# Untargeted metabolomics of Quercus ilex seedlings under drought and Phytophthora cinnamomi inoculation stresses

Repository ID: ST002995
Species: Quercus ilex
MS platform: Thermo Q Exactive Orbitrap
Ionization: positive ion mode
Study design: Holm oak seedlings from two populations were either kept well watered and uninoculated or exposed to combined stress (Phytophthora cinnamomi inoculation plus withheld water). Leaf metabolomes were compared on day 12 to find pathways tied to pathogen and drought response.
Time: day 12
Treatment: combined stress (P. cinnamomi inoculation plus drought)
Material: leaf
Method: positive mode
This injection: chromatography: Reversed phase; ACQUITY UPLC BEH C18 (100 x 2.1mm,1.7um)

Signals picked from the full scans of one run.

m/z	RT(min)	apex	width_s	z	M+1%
276.268	8.27	1.5e6	3	-	-
395.182	8.28	1.9e6	3	-	-
283.085	8.28	9.5e5	4	-	-
259.094	8.30	1.7e6	4	-	-
203.179	8.31	8.4e6	5	1	14
379.172	8.31	2.0e6	4	-	-
395.276	8.31	1.6e6	5	1	24
163.039	8.31	1.1e6	5	-	-
385.164	8.31	1.0e6	8	1	31
251.161	8.32	3.0e6	3	-	-
193.158	8.32	1.7e6	4	-	-
211.169	8.32	1.7e6	4	-	-
425.250	8.32	1.1e6	5	-	-
341.266	8.34	3.0e6	11	1	19
259.166	8.35	1.5e6	5	-	-
531.349	8.36	3.8e6	6	1	29
501.209	8.36	1.2e6	3	-	-
519.256	8.38	3.4e6	4	1	28
555.277	8.38	3.2e6	6	1	29
509.368	8.38	1.0e6	7	1	31
277.071	8.38	9.8e5	23	-	-
491.334	8.38	9.6e5	3	-	-
255.156	8.39	1.8e6	4	-	-
277.177	8.39	1.7e6	7	-	-
311.219	8.39	1.4e6	4	-	-
282.204	8.39	9.9e5	3	-	-
249.182	8.39	9.2e5	4	-	-
367.281	8.40	9.6e6	7	1	22
423.198	8.42	1.1e6	4	-	-
237.183	8.42	9.6e5	7	-	-
421.219	8.42	9.3e5	11	1	24
140.068	8.43	1.8e6	55	-	-
127.979	8.43	1.6e6	183	-	-
309.203	8.43	1.0e6	7	-	-
170.096	8.43	9.6e5	6	-	-
529.334	8.44	4.5e6	4	1	28
249.146	8.44	4.2e6	4	1	12
553.261	8.44	1.6e6	4	1	29
291.268	8.44	1.3e6	6	1	22
309.278	8.44	1.2e6	8	1	21
227.164	8.44	1.1e6	4	-	-
273.153	8.44	1.1e6	5	-	-
249.109	8.46	1.7e6	4	-	-
537.266	8.46	1.2e6	4	-	-
279.193	8.47	2.1e6	3	-	-
847.183	8.49	2.2e6	3	1	43
825.201	8.49	1.8e6	3	-	-
191.143	8.50	2.8e6	4	-	-
279.099	8.50	1.8e6	3	-	-
425.250	8.50	1.7e6	7	1	23
317.172	8.50	1.6e6	3	-	-
213.125	8.50	1.2e6	3	-	-
225.091	8.50	1.1e6	3	-	-
437.193	8.51	9.0e6	3	1	26
521.271	8.51	8.6e6	4	1	30
415.211	8.51	3.6e6	3	1	28
432.237	8.51	2.4e6	3	-	-
149.096	8.51	1.4e6	4	-	-
625.319	8.53	5.2e6	4	1	36
603.337	8.53	1.6e6	4	-	-
275.200	8.53	1.4e6	4	-	-
533.235	8.53	1.0e6	3	-	-
321.145	8.54	2.1e6	4	2	33
181.122	8.54	2.1e6	4	-	-
673.391	8.54	1.4e6	4	1	42
105.033	8.55	3.2e6	3	-	-
167.070	8.55	1.6e6	3	-	-
427.208	8.55	1.3e6	2	-	-
134.996	8.57	7.7e6	92	-	-
293.283	8.57	2.6e6	5	1	21
347.315	8.57	1.4e6	10	-	-
259.166	8.61	2.0e6	7	1	15
275.161	8.61	1.6e6	6	1	20
274.274	8.61	1.1e6	3	-	-
497.214	8.62	1.8e6	3	-	-
253.140	8.64	2.4e6	4	-	-
535.250	8.64	1.7e6	5	1	29
205.195	8.64	1.6e6	4	-	-
231.159	8.64	1.2e6	4	-	-
286.124	8.64	1.1e6	4	-	-
533.295	8.64	9.1e5	4	-	-
555.277	8.65	5.6e6	4	1	30
825.201	8.65	1.7e6	3	1	53
129.127	8.65	1.5e6	3	-	-
847.183	8.65	1.4e6	3	1	52
329.304	8.65	1.2e6	10	1	19
311.294	8.65	1.1e6	10	-	-
221.117	8.66	5.4e6	3	-	-
199.169	8.66	3.2e6	4	-	-
277.179	8.66	3.1e6	3	-	-
111.117	8.66	2.5e6	4	-	-
294.206	8.66	2.2e6	3	-	-
309.205	8.66	1.6e6	3	-	-
425.250	8.68	9.7e5	4	-	-
160.005	8.68	9.5e5	197	-	-
221.190	8.69	3.7e6	5	1	17
383.276	8.69	9.9e5	5	-	-
365.266	8.70	2.6e6	14	1	20
263.198	8.72	3.4e6	3	-	-
172.169	8.72	3.4e6	3	-	-
194.151	8.72	1.7e6	3	-	-
293.208	8.73	9.5e5	6	-	-
200.237	8.74	7.6e6	4	1	15
135.080	8.74	2.3e6	3	-	-
673.391	8.74	2.2e6	3	-	-
337.234	8.74	9.9e5	4	-	-
446.253	8.76	7.4e6	5	1	28
347.315	8.76	5.4e6	3	1	19
311.294	8.76	2.8e6	3	-	-
784.504	8.76	1.7e6	2	-	-
329.304	8.76	1.6e6	6	-	-
293.283	8.76	1.3e6	5	-	-
474.284	8.77	9.5e6	3	1	33
846.441	8.77	9.0e6	3	1	56
119.085	8.77	8.7e6	4	1	10
243.096	8.77	8.7e6	3	2	31
476.263	8.77	7.8e6	5	1	29
499.163	8.77	7.4e6	3	1	25
135.080	8.77	7.1e6	2	1	10
460.268	8.77	5.7e6	5	1	30
462.248	8.77	5.2e6	3	1	28
281.138	8.77	5.2e6	3	1	16
444.237	8.77	4.6e6	4	1	23
867.370	8.77	3.5e6	4	1	54
434.184	8.77	3.0e6	3	2	50
483.248	8.77	2.9e6	5	1	27
299.148	8.77	2.3e6	3	-	-
247.596	8.77	2.3e6	3	2	33
227.082	8.77	2.3e6	3	2	23
458.253	8.77	2.2e6	3	1	24
252.101	8.77	2.1e6	3	-	-
488.300	8.77	1.9e6	3	1	34
236.088	8.77	1.7e6	3	2	29
107.085	8.77	1.6e6	5	-	-
483.186	8.77	1.4e6	3	1	49
505.180	8.77	1.4e6	4	-	-
259.109	8.77	1.3e6	3	-	-
500.148	8.77	1.1e6	3	-	-
517.136	8.77	1.0e6	3	-	-
490.279	8.77	9.4e5	4	-	-
423.235	8.81	2.1e6	4	1	26
817.433	8.81	1.8e6	3	-	-
383.276	8.81	1.4e6	4	-	-
469.331	8.81	1.1e6	3	-	-
263.198	8.84	4.5e6	7	1	16
249.146	8.84	2.9e6	3	-	-
227.164	8.84	2.2e6	3	-	-
365.266	8.84	1.9e6	6	1	20
419.240	8.84	1.6e6	3	-	-
259.166	8.84	1.2e6	10	-	-
293.151	8.84	1.1e6	3	-	-
309.278	8.85	2.8e6	5	1	19
327.289	8.85	2.1e6	3	1	22
291.268	8.85	2.0e6	4	-	-
241.216	8.85	1.7e6	7	1	16
239.200	8.85	1.4e6	4	-	-
489.357	8.86	5.9e6	3	1	35
296.219	8.86	5.5e6	4	-	-
471.346	8.86	4.2e6	3	1	33
635.414	8.86	3.1e6	3	1	40
228.195	8.86	3.0e6	3	-	-
814.493	8.86	3.0e6	3	1	51
881.419	8.86	2.4e6	4	1	44
261.182	8.86	2.4e6	6	1	19
531.349	8.86	2.2e6	5	1	28
468.329	8.86	1.7e6	6	-	-
797.467	8.86	1.4e6	2	1	54
205.158	8.86	1.3e6	4	-	-
297.182	8.89	2.2e6	4	1	23
275.200	8.89	1.6e6	4	-	-
249.182	8.95	2.9e6	3	-	-
306.206	8.95	1.7e6	3	-	-
489.357	8.96	6.3e6	3	1	33
277.179	8.96	4.1e6	3	1	18
471.346	8.96	4.0e6	3	1	38
203.106	8.96	3.2e6	3	-	-
635.414	8.96	2.8e6	3	1	35
539.283	8.96	2.8e6	6	1	32
881.419	8.96	2.6e6	3	1	48
161.096	8.96	2.6e6	3	-	-
325.271	8.96	2.5e6	7	-	-
814.493	8.96	2.3e6	3	1	48
336.253	8.96	1.9e6	3	-	-
331.187	8.96	1.3e6	3	-	-
797.467	8.96	1.3e6	5	-	-
315.135	8.96	1.2e6	3	-	-
309.205	8.96	1.0e6	3	-	-
521.271	8.97	1.3e6	4	1	34
295.224	8.97	1.1e6	5	-	-
379.281	8.97	9.6e5	6	-	-
415.211	8.99	3.9e6	4	-	-
354.284	8.99	3.7e6	3	-	-
149.096	8.99	3.4e6	4	-	-
453.167	8.99	1.6e6	3	-	-
359.240	9.00	5.4e6	3	1	19
93.054	9.00	1.3e6	297	-	-
279.193	9.00	1.1e6	4	-	-
655.381	9.00	1.0e6	2	-	-
657.396	9.01	5.5e6	3	1	37
91.054	9.01	3.9e6	3	-	-
91.052	9.01	1.3e6	3	-	-
76.074	9.01	1.3e6	3	-	-
551.282	9.01	1.1e6	5	1	23
203.179	9.03	4.8e6	11	-	-
538.269	9.03	2.8e6	12	-	-
553.298	9.03	2.2e6	4	1	33
532.311	9.03	2.1e6	11	1	31
365.266	9.03	1.6e6	5	1	25
599.237	9.03	1.0e6	7	1	21
249.182	9.04	3.6e6	3	-	-
303.195	9.04	2.1e6	3	-	-
363.250	9.04	9.9e5	4	-	-
383.276	9.05	3.9e6	3	1	21
333.203	9.05	2.5e6	5	1	20
671.375	9.05	9.3e5	2	-	-
241.177	9.07	2.2e6	4	-	-
263.198	9.08	6.9e6	5	1	16
241.216	9.08	3.5e6	7	1	18
221.117	9.09	3.6e6	3	-	-
309.205	9.09	3.3e6	3	-	-
277.179	9.09	1.8e6	4	-	-
349.271	9.09	1.2e6	4	-	-
453.335	9.11	2.3e6	3	-	-
267.156	9.11	1.1e6	3	-	-
272.258	9.11	1.1e6	4	-	-
489.356	9.11	1.1e6	3	-	-
539.282	9.12	2.6e6	4	1	30
290.284	9.12	1.2e6	3	-	-
325.271	9.14	3.3e6	6	1	19
553.297	9.14	3.2e6	3	1	28
803.454	9.14	1.7e6	3	-	-
259.166	9.14	9.7e5	5	-	-
235.169	9.15	8.3e6	4	1	16
257.151	9.15	1.4e6	2	-	-
331.187	9.16	2.0e6	4	-	-
337.074	9.16	1.7e6	11	1	21
173.985	9.18	2.5e6	84	-	-
161.096	9.18	2.0e6	4	-	-
203.106	9.18	1.2e6	4	-	-
261.182	9.19	2.0e6	4	-	-
437.193	9.20	5.8e6	3	1	29
415.211	9.20	9.2e5	3	-	-
281.208	9.23	1.5e6	3	-	-
249.184	9.24	2.5e6	3	-	-
271.166	9.24	1.2e6	3	-	-
349.271	9.24	1.2e6	4	-	-
119.085	9.24	9.7e5	4	-	-
261.125	9.24	9.4e5	2	-	-
345.203	9.26	9.2e6	3	1	21
323.221	9.26	5.0e6	3	-	-
351.286	9.26	4.4e6	4	1	22
343.295	9.26	3.4e6	3	-	-
365.277	9.26	3.1e6	3	1	19
281.172	9.26	1.5e6	3	-	-
657.396	9.27	2.7e6	3	1	36
506.383	9.27	1.0e6	3	-	-
453.335	9.29	3.2e6	3	1	31
389.229	9.29	2.2e6	4	1	20
267.156	9.29	2.0e6	4	-	-
219.174	9.29	1.4e6	4	-	-
191.085	9.30	5.5e6	4	-	-
277.120	9.30	1.7e6	3	-	-
367.281	9.31	3.1e6	5	1	21
803.454	9.33	3.3e6	3	1	46
221.151	9.33	1.4e6	3	-	-
473.362	9.33	1.4e6	3	1	37
338.266	9.34	1.3e6	3	-	-
303.195	9.34	1.2e6	3	-	-
242.284	9.35	3.3e6	4	-	-
293.283	9.37	1.6e6	4	-	-
351.252	9.38	1.7e6	3	-	-
313.213	9.39	2.3e6	2	-	-
289.177	9.39	1.9e6	4	-	-
249.185	9.39	1.6e6	3	-	-
228.268	9.41	3.7e6	4	-	-
301.213	9.41	1.2e6	8	1	22
289.153	9.42	3.9e6	3	-	-
162.991	9.42	2.3e6	262	-	-
267.171	9.42	1.8e6	3	-	-
331.151	9.43	1.2e6	5	-	-
363.250	9.46	2.4e6	4	-	-
316.284	9.46	1.4e6	6	-	-
291.229	9.46	1.4e6	3	-	-
305.211	9.47	8.4e6	3	1	21
455.159	9.47	9.8e5	3	-	-
351.099	9.49	7.8e6	3	1	19
91.054	9.49	2.7e6	2	-	-
397.095	9.49	1.4e6	3	-	-
267.171	9.49	1.3e6	3	-	-
358.201	9.49	1.3e6	3	-	-
344.185	9.49	1.2e6	2	-	-
372.216	9.49	1.1e6	3	-	-
318.240	9.50	5.3e6	6	1	20
365.266	9.50	1.4e6	4	-	-
296.258	9.50	1.4e6	3	-	-
683.318	9.50	1.2e6	3	-	-
281.172	9.51	4.7e6	3	-	-
613.276	9.51	3.4e6	4	1	44
259.190	9.51	1.8e6	3	-	-
337.234	9.51	1.4e6	3	-	-
363.111	9.53	8.8e6	3	1	15
310.235	9.53	6.1e6	3	-	-
338.232	9.53	5.5e6	4	1	19
369.128	9.53	3.8e6	4	1	18
324.216	9.53	3.3e6	4	1	20
395.137	9.53	3.1e6	3	-	-
288.253	9.53	2.9e6	3	-	-
121.028	9.53	2.5e6	4	-	-
310.201	9.53	2.2e6	5	-	-
347.133	9.53	1.3e6	3	-	-
75.284	9.53	1.2e6	3	-	-
381.084	9.53	1.1e6	3	-	-
379.160	9.53	1.1e6	2	-	-
315.193	9.55	4.8e6	4	1	21
173.985	9.55	2.3e6	163	-	-
219.174	9.55	1.2e6	4	-	-
320.256	9.61	3.5e6	4	-	-
383.203	9.61	3.0e6	4	1	21
497.359	9.61	2.8e6	3	1	32
295.167	9.61	1.7e6	3	-	-
273.183	9.61	1.3e6	6	-	-
222.182	9.62	9.6e6	3	-	-
333.173	9.62	2.2e6	3	-	-
339.190	9.62	1.9e6	3	-	-
393.260	9.62	1.3e6	5	-	-
293.172	9.62	1.1e6	3	-	-
379.179	9.62	9.6e5	3	-	-
293.208	9.63	4.1e6	4	1	17
285.242	9.63	1.8e6	4	-	-
351.286	9.63	1.0e6	4	-	-
271.226	9.65	9.8e5	4	-	-
326.378	9.70	6.1e6	2	-	-
318.240	9.70	4.5e6	6	1	19
296.258	9.70	1.1e6	6	-	-
647.339	9.71	2.9e6	6	1	38
431.255	9.71	1.9e6	3	1	31
235.166	9.71	1.2e6	3	-	-
225.182	9.71	1.1e6	3	-	-
497.360	9.73	1.6e6	5	-	-
504.264	9.73	1.0e6	3	-	-
310.237	9.75	7.2e6	3	-	-
320.256	9.75	6.6e6	4	1	20
411.093	9.75	2.9e6	4	1	30
107.049	9.75	2.0e6	2	-	-
280.263	9.75	1.8e6	4	-	-
345.203	9.75	9.8e5	4	-	-
290.232	9.77	2.7e6	3	-	-
311.161	9.77	1.9e6	3	-	-
231.159	9.77	1.8e6	3	-	-
284.331	9.78	3.2e6	3	1	22
317.208	9.78	1.9e6	9	1	20
361.234	9.78	1.1e6	4	-	-
224.056	9.79	2.4e6	3	-	-
295.225	9.81	1.5e6	7	1	16
353.302	9.81	9.6e5	6	-	-
503.261	9.82	8.6e6	3	1	31
199.169	9.82	2.7e6	3	-	-
453.333	9.82	2.4e6	3	-	-
441.333	9.82	1.4e6	3	-	-
111.117	9.82	1.4e6	3	-	-
304.248	9.82	1.3e6	3	-	-
313.234	9.83	2.7e6	4	-	-
324.214	9.83	2.5e6	3	-	-
319.224	9.85	4.9e6	3	1	18
497.359	9.85	4.9e6	3	1	35
315.156	9.85	2.8e6	3	1	20
279.231	9.85	2.7e6	3	-	-
357.261	9.85	2.1e6	3	-	-
320.256	9.86	2.8e6	4	-	-
401.287	9.87	1.5e6	3	-	-
297.203	9.87	9.1e5	3	-	-
395.276	9.89	1.7e6	3	-	-
242.284	9.89	1.5e6	3	-	-
349.271	9.89	1.3e6	7	-	-
287.221	9.89	1.2e6	5	-	-
425.214	9.90	5.4e6	3	1	24
647.339	9.90	2.9e6	4	1	37
499.375	9.90	2.3e6	4	1	32
403.232	9.90	9.1e5	3	-	-
402.357	9.91	4.9e6	3	1	25
694.400	9.93	4.8e6	2	-	-
497.310	9.93	2.4e6	2	-	-
467.349	9.93	2.2e6	3	1	37
335.257	9.93	2.0e6	3	-	-
335.219	9.94	1.6e6	3	-	-
405.261	9.94	1.4e6	4	-	-
322.271	9.95	3.5e6	4	-	-
351.286	9.95	3.4e6	6	-	-
449.287	9.95	1.1e6	3	-	-
493.313	9.97	1.0e6	3	-	-
107.049	9.98	5.8e6	3	-	-
345.182	9.98	4.0e6	3	-	-
195.101	9.98	3.2e6	3	-	-
251.164	9.98	2.6e6	3	-	-
149.059	9.98	1.5e6	3	-	-
325.162	9.99	2.7e6	2	-	-
499.376	9.99	1.4e6	3	-	-
397.292	10.01	7.2e6	3	1	22
591.271	10.01	5.5e6	6	1	39
320.256	10.01	4.3e6	4	1	18
